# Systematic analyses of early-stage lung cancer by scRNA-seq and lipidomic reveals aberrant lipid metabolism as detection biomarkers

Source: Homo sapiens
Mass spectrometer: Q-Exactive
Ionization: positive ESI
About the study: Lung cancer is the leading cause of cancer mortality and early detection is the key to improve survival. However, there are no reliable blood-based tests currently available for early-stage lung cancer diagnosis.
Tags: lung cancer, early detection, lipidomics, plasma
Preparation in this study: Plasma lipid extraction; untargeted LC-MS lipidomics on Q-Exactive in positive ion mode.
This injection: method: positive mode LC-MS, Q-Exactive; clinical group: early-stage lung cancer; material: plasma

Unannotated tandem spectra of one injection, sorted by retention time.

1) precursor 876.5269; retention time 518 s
idx,Mass,RA
1,184.0738,100
2,86.0972,22
3,876.5308,12
4,125.0003,10
5,91.9302,9
6,185.0779,2

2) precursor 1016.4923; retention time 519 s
idx,Mass,RA
1,184.0739,100
2,1016.4932,34
3,86.0973,30
4,125.0004,16
5,198.0898,9
6,185.0776,6
7,91.9300,3
8,98.9848,3
9,139.0161,3
10,71.0735,2
11,259.1705,2
12,104.1073,2

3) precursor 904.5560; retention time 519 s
idx,Mass,RA
1,184.0739,100
2,86.0972,20
3,125.0003,11
4,185.0773,4
5,91.9280,3
6,91.9346,3

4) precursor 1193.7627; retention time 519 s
idx,Mass,RA
1,1193.7594,100
2,184.0737,55
3,91.9314,54
4,86.0973,30
5,125.0004,10
6,609.9207,5
7,139.1048,5
8,120.8809,5

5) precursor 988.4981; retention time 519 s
idx,Mass,RA
1,184.0738,100
2,86.0972,24
3,988.4972,16
4,125.0001,15
5,185.0771,7
6,91.9314,6
7,71.0738,3

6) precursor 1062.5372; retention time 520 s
idx,Mass,RA
1,184.0737,100
2,86.0971,22
3,1062.5414,20
4,125.0001,15
5,185.0774,5
6,98.9848,2

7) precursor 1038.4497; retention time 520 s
idx,Mass,RA
1,184.0739,100
2,1038.4537,26
3,86.0973,22
4,125.0004,18
5,185.0775,6
6,91.9303,3
7,98.9848,3
8,259.1690,3

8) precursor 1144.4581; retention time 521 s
idx,Mass,RA
1,184.0738,100
2,86.0973,30
3,1144.4514,21
4,125.0001,18
5,185.0772,6
6,98.9849,4
7,91.9335,2
8,104.1076,2

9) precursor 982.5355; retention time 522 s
idx,Mass,RA
1,184.0739,100
2,86.0972,22
3,125.0003,15
4,982.5377,10
5,185.0773,5
6,946.5546,5
7,198.0896,4
8,945.5644,3
9,71.0737,3

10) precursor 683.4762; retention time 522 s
idx,Mass,RA
1,59.0613,100
2,91.0581,17
3,429.0892,14
4,359.0289,13
5,73.0477,9
6,225.0434,8
7,167.0557,8
8,355.0714,7
9,239.0950,6
10,299.0619,4
11,91.9341,4
12,149.0453,3
13,285.0102,3
14,683.4763,2
15,91.9279,2

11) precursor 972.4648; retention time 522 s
idx,Mass,RA
1,184.0739,100
2,86.0973,21
3,125.0004,13
4,972.4582,10
5,185.0775,5
6,936.4792,4
7,91.9292,2
8,104.1078,2
9,71.0737,2

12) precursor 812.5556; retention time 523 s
idx,Mass,RA
1,184.0738,100
2,86.0972,18
3,812.5546,13
4,125.0003,10
5,91.9306,7
6,340.3955,4
7,185.0772,4
8,60.0817,4
9,341.3977,3
10,59.0613,3

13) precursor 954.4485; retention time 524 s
idx,Mass,RA
1,184.0738,100
2,86.0972,25
3,954.4540,17
4,125.0003,15
5,185.0774,6
6,91.9337,4
7,71.0737,3
8,198.0902,3
9,918.4781,3
10,91.9273,2

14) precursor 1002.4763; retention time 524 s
idx,Mass,RA
1,184.0739,100
2,86.0972,23
3,1002.4772,20
4,125.0004,12
5,185.0773,5
6,966.5044,3
7,71.0738,3
8,104.1077,2

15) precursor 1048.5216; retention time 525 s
idx,Mass,RA
1,184.0739,100
2,86.0972,25
3,1048.5240,21
4,125.0004,14
5,185.0776,6
6,98.9844,2

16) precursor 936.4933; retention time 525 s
idx,Mass,RA
1,184.0738,100
2,86.0972,19
3,936.4990,13
4,125.0000,7
5,185.0777,4
6,104.1076,2

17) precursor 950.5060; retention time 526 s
idx,Mass,RA
1,184.0738,100
2,86.0972,24
3,950.5080,14
4,125.0003,13
5,198.0899,6
6,914.5272,6
7,185.0773,5
8,91.9306,3
9,71.0737,2

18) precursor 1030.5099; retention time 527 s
idx,Mass,RA
1,184.0739,100
2,86.0972,33
3,1030.5089,30
4,125.0003,13
5,198.0897,8
6,185.0772,7
7,91.9286,6
8,104.1076,4

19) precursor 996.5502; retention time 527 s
idx,Mass,RA
1,184.0738,100
2,86.0972,23
3,125.0002,13
4,996.5604,7
5,185.0773,6
6,960.5692,5
7,71.0737,3
8,104.1075,3

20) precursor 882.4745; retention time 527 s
idx,Mass,RA
1,184.0738,100
2,86.0972,21
3,125.0003,12
4,882.4820,11
5,185.0774,6

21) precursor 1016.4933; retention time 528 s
idx,Mass,RA
1,184.0739,100
2,1016.4935,33
3,86.0973,30
4,125.0003,14
5,198.0895,10
6,185.0774,6
7,139.0161,3
8,71.0738,3
9,104.1076,3
10,98.9848,2

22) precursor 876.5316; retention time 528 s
idx,Mass,RA
1,184.0738,100
2,86.0971,22
3,125.0002,12
4,876.5202,11
5,185.0770,6
6,91.9328,6
7,91.9275,3
8,639.9696,2

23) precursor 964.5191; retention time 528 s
idx,Mass,RA
1,184.0739,100
2,86.0972,27
3,125.0004,14
4,185.0776,6
5,91.9321,5
6,104.1076,3

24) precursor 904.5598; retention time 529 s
idx,Mass,RA
1,184.0739,100
2,86.0973,20
3,904.5715,13
4,125.0004,11
5,185.0779,4
6,91.9335,3

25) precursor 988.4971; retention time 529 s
idx,Mass,RA
1,184.0739,100
2,86.0972,21
3,988.4984,15
4,125.0003,14
5,185.0774,6
6,71.0737,2

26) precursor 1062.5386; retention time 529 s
idx,Mass,RA
1,184.0738,100
2,1062.5392,24
3,86.0973,23
4,125.0003,16
5,185.0775,4
6,98.9850,4
7,104.1079,2

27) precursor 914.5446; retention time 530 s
idx,Mass,RA
1,184.0739,100
2,86.0973,23
3,125.0004,13
4,469.3288,7
5,878.5561,6
6,185.0773,5

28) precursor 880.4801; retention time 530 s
idx,Mass,RA
1,184.0738,100
2,86.0972,19
3,125.0003,10
4,880.4799,10
5,185.0777,3

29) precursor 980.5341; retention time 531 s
idx,Mass,RA
1,184.0739,100
2,86.0973,21
3,125.0004,12
4,980.5372,9
5,944.5593,8
6,198.0897,4
7,185.0776,4
8,945.5507,3
9,91.9299,3
10,912.5295,2
11,104.1081,2
12,908.5759,2

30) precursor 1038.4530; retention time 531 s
idx,Mass,RA
1,184.0738,100
2,86.0972,27
3,1038.4558,23
4,125.0003,17
5,91.9283,4
6,185.0775,4
7,104.1076,3
8,91.9345,3

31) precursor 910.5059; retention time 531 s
idx,Mass,RA
1,184.0738,100
2,86.0972,19
3,125.0002,13
4,91.9299,11
5,910.4993,10
6,185.0777,9
7,88.1127,2

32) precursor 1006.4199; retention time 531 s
idx,Mass,RA
1,184.0739,100
2,86.0973,30
3,1006.4306,21
4,125.0005,17
5,185.0769,8

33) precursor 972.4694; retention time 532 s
idx,Mass,RA
1,184.0738,100
2,86.0972,21
3,125.0003,13
4,972.4655,11
5,185.0773,5
6,91.9294,3
7,71.0737,2

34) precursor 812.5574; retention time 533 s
idx,Mass,RA
1,184.0738,100
2,86.0972,16
3,812.5583,10
4,125.0002,9
5,185.0776,3
6,60.0816,3

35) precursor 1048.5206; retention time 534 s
idx,Mass,RA
1,184.0738,100
2,1048.5244,23
3,86.0972,21
4,125.0003,15
5,185.0779,5
6,98.9848,3

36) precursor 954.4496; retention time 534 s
idx,Mass,RA
1,184.0738,100
2,86.0972,26
3,954.4540,19
4,125.0002,14
5,185.0775,6
6,198.0895,3
7,918.4725,2
8,71.0738,2

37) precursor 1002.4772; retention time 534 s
idx,Mass,RA
1,184.0739,100
2,86.0972,23
3,1002.4775,19
4,125.0003,15
5,185.0772,5
6,104.1075,2

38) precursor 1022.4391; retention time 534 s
idx,Mass,RA
1,184.0738,100
2,86.0973,35
3,1022.4420,29
4,125.0004,17
5,185.0777,6
6,98.9848,2
7,198.0897,2

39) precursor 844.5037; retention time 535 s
idx,Mass,RA
1,184.0738,100
2,86.0972,20
3,844.5035,13
4,125.0003,11
5,60.0817,4
6,185.0779,3
7,91.9328,3
8,104.1077,2

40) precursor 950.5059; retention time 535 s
idx,Mass,RA
1,184.0738,100
2,86.0972,25
3,950.5066,13
4,125.0003,13
5,198.0896,6
6,914.5282,6
7,185.0774,4
8,91.9322,3
9,71.0738,3
10,104.1077,2
11,912.5248,2
